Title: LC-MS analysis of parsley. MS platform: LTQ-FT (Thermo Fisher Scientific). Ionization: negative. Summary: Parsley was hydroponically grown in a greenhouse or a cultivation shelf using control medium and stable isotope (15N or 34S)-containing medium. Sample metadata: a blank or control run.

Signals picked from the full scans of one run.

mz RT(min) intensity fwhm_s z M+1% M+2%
613.8948 33.66 9.1e2 10 - - -
736.6718 33.66 9.1e2 16 - - -
480.4421 33.66 7.4e2 10 - - -
581.6050 33.74 1.1e3 20 - - -
650.0308 33.74 1.0e3 18 - - -
736.6996 33.74 7.3e2 15 - - -
581.6152 33.79 1.0e3 28 - - -
613.9271 33.79 7.1e2 25 - - -
480.4484 33.82 8.0e2 74 - - -
581.5964 33.86 1.3e3 20 - - -
736.6845 33.86 8.4e2 32 - - -
581.5855 34.16 1.4e3 23 - - -
650.0069 34.16 1.3e3 33 - - -
526.1976 34.16 1.2e3 18 - - -
1381.2261 34.16 9.6e2 23 - - -
613.8955 34.16 9.5e2 56 - - -
480.4404 34.16 9.4e2 31 - - -
736.6723 34.16 8.9e2 23 - - -
1104.9931 34.16 7.1e2 28 - - -
613.8808 34.24 9.0e2 33 - - -
690.6295 34.28 7.7e2 54 - - -
581.5589 34.32 1.3e3 18 - - -
526.1741 34.32 1.2e3 15 - - -
649.9855 34.32 1.2e3 20 - - -
613.8708 34.32 8.7e2 13 - - -
736.6421 34.32 8.3e2 18 - - -
736.6661 34.80 9.2e2 31 - - -
613.8712 34.84 9.2e2 31 - - -
480.4274 34.84 8.9e2 52 - - -
736.6481 34.97 8.2e2 15 - - -
526.1716 35.02 8.6e2 31 - - -
581.5618 35.10 1.0e3 16 - - -
1381.1858 35.10 8.7e2 31 - - -
581.5731 35.14 1.4e3 37 - - -
526.1855 35.14 1.3e3 18 - - -
613.8819 35.14 9.4e2 33 - - -
480.4318 35.14 8.7e2 44 - - -
649.9929 35.23 1.2e3 37 - - -
736.6711 35.36 9.4e2 20 - - -
480.4435 35.36 9.4e2 36 - - -
736.6585 35.49 9.5e2 59 - - -
1381.2085 35.49 8.8e2 58 - - -
690.6208 35.49 8.2e2 39 - - -
552.4961 35.49 7.7e2 72 - - -
650.0065 35.53 1.2e3 46 - - -
581.5990 35.62 1.3e3 19 - - -
526.2089 35.62 1.2e3 19 - - -
480.4521 35.62 9.5e2 15 - - -
480.4221 35.66 7.5e2 27 - - -
690.6358 35.70 7.7e2 17 - - -
581.5869 35.74 1.3e3 12 - - -
526.1987 35.74 1.0e3 20 - - -
613.8980 35.74 8.2e2 48 - - -
581.5445 35.90 1.2e3 18 - - -
649.9596 35.90 9.9e2 15 - - -
526.1588 35.90 9.3e2 16 - - -
613.8537 35.90 7.0e2 15 - - -
581.5664 35.94 1.3e3 23 - - -
526.1801 35.94 1.3e3 30 - - -
649.9830 35.94 1.2e3 33 - - -
613.8765 35.94 9.2e2 23 - - -
480.4261 35.94 9.0e2 21 - - -
736.6453 35.94 8.7e2 26 - - -
690.6067 35.94 8.4e2 30 - - -
650.0133 36.08 8.9e2 31 - - -
613.8681 36.12 8.7e2 26 - - -
480.4161 36.12 8.5e2 18 - - -
581.5927 36.17 9.4e2 24 - - -
526.2054 36.17 8.7e2 21 - - -
526.1641 36.30 8.5e2 8 - - -
526.1760 36.30 8.2e2 10 - - -
581.5823 36.42 1.4e3 28 - - -
526.1945 36.42 1.3e3 23 - - -
650.0030 36.42 1.3e3 18 - - -
613.8926 36.42 9.0e2 15 - - -
480.4433 36.42 8.8e2 12 - - -
736.6683 36.42 8.3e2 13 - - -
690.6279 36.42 8.2e2 12 - - -
1104.9889 36.42 7.0e2 22 - - -
581.5994 36.50 9.6e2 28 - - -
650.0227 36.50 8.4e2 15 - - -
581.5724 36.58 1.1e3 29 - - -
526.1857 36.58 1.0e3 16 - - -
613.8848 36.58 8.1e2 24 - - -
1365.9750 36.63 7.6e2 953 - - -
1381.1950 36.67 8.2e2 27 - - -
480.4263 36.72 7.0e2 26 - - -
650.0012 36.85 1.1e3 13 - - -
736.6579 36.85 9.1e2 31 - - -
480.4390 36.90 8.5e2 16 - - -
736.6728 36.90 8.4e2 18 - - -
690.6266 36.90 7.0e2 13 - - -
581.5903 36.94 1.2e3 15 - - -
650.0118 36.94 1.0e3 16 - - -
581.5622 37.06 1.4e3 34 - - -
649.9802 37.06 1.2e3 47 - - -
736.6412 37.06 8.9e2 47 - - -
480.4224 37.06 8.4e2 26 - - -
526.1713 37.11 1.3e3 13 - - -
613.8640 37.11 8.7e2 13 - - -
